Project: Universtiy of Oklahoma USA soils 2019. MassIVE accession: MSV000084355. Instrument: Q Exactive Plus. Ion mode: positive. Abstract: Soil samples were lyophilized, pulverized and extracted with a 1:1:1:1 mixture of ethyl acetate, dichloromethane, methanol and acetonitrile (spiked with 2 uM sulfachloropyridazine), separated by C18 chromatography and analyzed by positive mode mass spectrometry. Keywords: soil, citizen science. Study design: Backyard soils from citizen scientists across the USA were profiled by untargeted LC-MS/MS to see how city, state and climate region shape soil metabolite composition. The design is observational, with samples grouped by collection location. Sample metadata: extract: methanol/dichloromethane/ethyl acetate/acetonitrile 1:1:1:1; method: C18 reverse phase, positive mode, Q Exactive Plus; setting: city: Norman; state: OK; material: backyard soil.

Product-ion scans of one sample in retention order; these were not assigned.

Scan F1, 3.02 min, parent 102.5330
97.0287	2
88.0235	19
79.0184	41
70.0132	11
56.9655	100

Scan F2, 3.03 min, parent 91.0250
88.0236	4
79.0185	15
77.0133	3
69.9973	3
56.9655	100

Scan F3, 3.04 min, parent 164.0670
164.0699	4
144.0620	3
141.0247	56
140.9819	23
140.0300	4
139.9819	4
123.0403	14
120.1014	2
118.0656	4
118.0351	25
117.9664	14
116.9663	11
114.9664	2
105.0702	3
100.0247	100
84.9601	5
82.0142	13
81.9457	8
80.9454	2
73.0456	2
56.9657	7

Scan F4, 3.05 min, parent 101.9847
88.0236	23
79.0184	50
70.0131	13
56.9655	100

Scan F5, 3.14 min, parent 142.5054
138.0339	2
131.9744	3
120.0237	100
113.9638	8
102.0134	10
97.0080	32
90.9484	4
78.9976	12
72.9378	7
72.0813	1
69.0705	1
60.9872	5
60.9583	8
56.9430	6
55.0549	1

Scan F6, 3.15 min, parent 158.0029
158.0030	3
148.0184	7
130.0078	5
125.0026	100
120.0237	4
112.0759	2
106.9922	60
97.0079	67
84.9601	1
78.9975	24
60.9872	2
56.9655	3

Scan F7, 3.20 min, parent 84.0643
60.9584	4
56.0502	100

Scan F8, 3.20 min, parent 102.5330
88.0236	23
79.0184	47
70.0131	13
56.9655	100

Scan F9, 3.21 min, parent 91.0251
79.0185	8
78.8125	5
70.1087	21
70.1046	12
67.5105	24
59.6566	5
56.9655	100
52.4491	5

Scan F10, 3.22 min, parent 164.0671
164.0697	2
141.0247	47
140.9820	19
140.0295	10
139.9817	7
139.0289	2
132.0627	2
130.0099	2
123.0406	14
118.0662	2
118.0351	25
117.9661	8
116.9656	3
105.0699	4
102.0914	3
100.0247	100
99.9558	2
84.9601	4
82.0141	16
81.9451	3
80.9451	2
56.9654	3

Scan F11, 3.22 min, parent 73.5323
71.0296	5
57.0707	4
57.0342	41
56.0502	100
55.0549	4
50.1021	4

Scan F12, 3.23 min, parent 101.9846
88.0236	25
79.0184	53
70.0131	14
56.9655	100

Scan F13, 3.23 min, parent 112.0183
107.0135	4
98.0076	60
89.0023	100
88.9529	5
88.0045	6
86.0186	33
84.0812	5
77.0133	87
73.9911	3
70.9423	8
68.0082	38
67.0547	4
61.0404	15
56.9655	48

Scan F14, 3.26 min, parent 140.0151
116.9657	25
114.0886	8
107.1405	1
98.9559	2
97.9919	1
81.1139	1
80.9455	9
74.0970	100
62.9181	1
56.9655	18

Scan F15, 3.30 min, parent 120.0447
120.0445	34
102.0916	100
97.0081	44
96.9953	7
92.0498	13

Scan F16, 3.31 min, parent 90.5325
88.0235	5
79.0184	22
72.0814	23
56.9655	100

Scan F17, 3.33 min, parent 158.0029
158.0027	3
148.0183	7
130.0080	7
125.0026	100
120.0235	4
112.1121	1
112.0758	2
106.9922	58
97.0079	65
78.9975	22
60.9872	2
56.9655	3

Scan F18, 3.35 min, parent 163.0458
163.0457	48
140.0297	100
139.9821	78
138.0341	7
122.0192	9
116.9663	50
105.0336	4
102.9705	1
98.9559	8
93.0704	1
84.9601	9
80.9455	25
57.0706	1
56.9655	1

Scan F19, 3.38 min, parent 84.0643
67.0549	4
60.9583	3
56.0502	100

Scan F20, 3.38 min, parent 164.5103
142.0253	32
141.9782	40
141.0247	54
140.9818	14
140.0297	6
139.9818	12
123.0403	11
120.1023	4
118.9631	10
118.0351	23
117.9661	4
116.9663	13
107.0603	5
105.0700	4
101.0253	12
100.0247	100
84.9599	5
83.0606	6
82.9423	4
82.0141	17
80.9456	6
56.9655	4

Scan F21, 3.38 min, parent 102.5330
88.0235	25
79.0183	43
70.0131	15
61.0079	1
56.9655	100

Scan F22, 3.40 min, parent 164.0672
164.0699	4
141.0248	50
140.9818	18
140.0298	7
139.9819	3
139.0291	3
136.0754	2
123.0403	13
118.0650	4
118.0350	24
117.9661	8
116.9661	4
105.0698	3
100.0246	100
84.9598	3
82.0142	20
81.9454	4
80.9452	2
58.0659	4
56.9655	3

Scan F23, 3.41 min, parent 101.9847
97.0287	1
88.0235	26
79.0184	54
70.0131	13
56.9655	100

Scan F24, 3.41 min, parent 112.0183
98.0075	67
89.0023	77
86.0186	36
79.0823	3
77.8805	3
77.0133	100
74.9760	5
70.9423	6
70.0655	4
68.0080	31
61.0403	13
56.9655	39

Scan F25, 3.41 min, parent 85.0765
85.0765	8
73.0435	6
71.9524	64
68.0248	39
57.0704	6
57.0536	12
56.9655	100

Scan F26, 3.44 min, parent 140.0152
116.9725	6
116.9656	24
114.0889	9
98.9557	2
80.9455	9
74.0969	100
66.9600	1
58.0660	1
56.9655	24

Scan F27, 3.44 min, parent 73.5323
71.0297	7
58.3771	5
57.0342	35
56.0502	100

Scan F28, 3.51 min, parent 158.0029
158.0027	2
148.0184	9
130.0080	8
125.0025	100
120.0237	5
112.1123	2
112.0757	2
106.9922	54
97.0079	62
78.9975	21
71.0405	1
56.9655	4

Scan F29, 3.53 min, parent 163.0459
163.0458	50
140.0298	100
139.9821	70
138.0340	7
122.0192	7
116.9663	38
105.0338	5
98.9560	6
84.9601	8
80.9456	20
76.9284	2

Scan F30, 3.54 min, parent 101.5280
88.0236	16
79.0184	55
70.0131	19
61.0079	1
56.9655	100

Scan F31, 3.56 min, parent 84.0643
56.0502	100

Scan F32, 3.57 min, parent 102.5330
88.0236	18
79.0184	45
70.0132	11
56.9655	100

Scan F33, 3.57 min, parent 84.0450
84.0449	100
69.0580	1
60.9583	1
56.0502	19

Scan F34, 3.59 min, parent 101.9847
97.0288	2
88.0236	28
79.0184	51
70.0131	13
61.0080	1
56.9655	100

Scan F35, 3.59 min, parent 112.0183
107.0127	4
98.0075	37
89.0024	82
88.0934	3
86.0184	47
84.0812	4
84.0450	5
77.0134	100
74.9759	4
70.9426	6
70.0660	4
69.9898	3
68.0081	38
61.0404	22
59.0509	3
56.9656	44

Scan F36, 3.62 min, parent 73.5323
71.0300	6
57.0343	35
56.0502	100

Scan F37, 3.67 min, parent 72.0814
72.0813	100
57.0581	7
55.0549	34
55.0185	1
53.0393	1

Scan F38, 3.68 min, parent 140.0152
116.9725	6
116.9654	14
114.0894	9
98.9556	2
94.0656	1
80.9454	5
74.0970	100
67.9065	1
67.0550	1
57.9355	3
56.9655	23

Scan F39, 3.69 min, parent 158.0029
158.0029	3
148.0180	10
130.0080	8
125.0026	100
120.0238	6
115.0468	2
112.1122	2
112.0757	2
106.9922	61
102.0134	2
97.0079	72
95.0493	1
78.9975	26
74.0243	1
60.9872	2
56.9655	5

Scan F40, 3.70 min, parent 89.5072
72.0813	100
72.0449	13
70.0657	5
61.0291	9

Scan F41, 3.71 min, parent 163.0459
163.0456	48
140.0297	100
139.9821	58
138.0342	7
122.0191	6
116.9663	33
105.0338	3
98.9558	6
84.9600	7
80.9455	18
76.9284	1

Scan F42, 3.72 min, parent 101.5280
88.0235	15
79.0183	54
70.0131	18
61.0078	2
56.9655	100

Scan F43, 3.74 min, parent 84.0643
71.0432	3
71.0398	3
67.0548	3
56.0502	100

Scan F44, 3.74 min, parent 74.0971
74.0970	100
57.0705	2
57.0342	16
56.0502	42

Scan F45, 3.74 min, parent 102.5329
88.0235	22
79.0184	39
70.0133	12
56.9655	100

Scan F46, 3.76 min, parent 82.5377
71.0297	100
58.9615	16
56.9655	100

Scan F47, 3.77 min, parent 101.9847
88.0236	28
79.0184	53
70.0131	14
56.9655	100

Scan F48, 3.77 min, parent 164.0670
164.0694	2
141.0507	3
141.0247	40
140.9824	11
140.0302	9
139.9825	3
139.0297	2
123.0403	14
120.1021	3
118.0655	2
118.0349	23
117.9662	4
116.9667	3
100.0247	100
91.0546	2
84.9602	4
82.0139	18
81.9454	3
58.0656	2
56.9656	2

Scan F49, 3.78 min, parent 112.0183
98.0076	43
89.0024	84
86.0185	37
84.0812	7
77.0133	100
70.9424	7
68.0081	28
61.0404	23
56.9655	49
50.9501	6

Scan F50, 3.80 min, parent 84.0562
84.0559	100
56.0502	91

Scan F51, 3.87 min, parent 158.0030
158.0027	2
148.0184	11
130.0079	9
125.0026	100
120.0238	6
113.0603	1
112.1122	3
112.0762	2
106.9922	56
97.0079	67
84.0814	1
78.9975	23
60.9872	2
56.9655	5

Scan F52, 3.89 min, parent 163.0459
163.0458	45
140.0298	100
139.9821	46
138.0341	6
122.0193	6
116.9663	26
105.0340	3
98.9560	5
84.9602	7
80.9456	13

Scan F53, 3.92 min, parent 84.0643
67.0549	3
56.0502	100

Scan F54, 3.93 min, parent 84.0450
84.0448	100
71.0410	1
67.0550	1
60.9583	1
56.0502	22

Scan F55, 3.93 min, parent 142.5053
138.0339	8
131.9741	2
120.0237	100
118.9675	3
113.9641	7
111.8993	2
108.8671	2
102.0134	10
97.0654	2
97.0081	35
83.0499	3
78.9976	10
72.9377	4
70.0657	3
60.9872	4
60.9584	17
56.9656	2
56.9429	3
55.0550	2

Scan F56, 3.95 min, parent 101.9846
88.0236	25
79.0184	51
70.0132	13
56.9655	100

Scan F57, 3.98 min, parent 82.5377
71.0298	41
56.9655	100
55.0550	37

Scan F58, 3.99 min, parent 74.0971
74.0970	100
57.0705	2
57.0342	16
56.0502	36

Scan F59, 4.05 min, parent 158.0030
158.0027	3
148.0182	12
130.0077	9
125.0025	100
120.0236	6
115.0467	2
113.0599	1
112.1124	3
112.0758	3
106.9921	59
97.0079	68
78.9975	24
74.0242	2
70.0658	1
60.9872	1
56.9655	4

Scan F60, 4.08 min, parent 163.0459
163.0457	51
140.0298	100
139.9822	40
138.0343	7
122.0192	6
116.9663	23
105.0337	3
98.9561	4
84.9602	6
80.9456	13
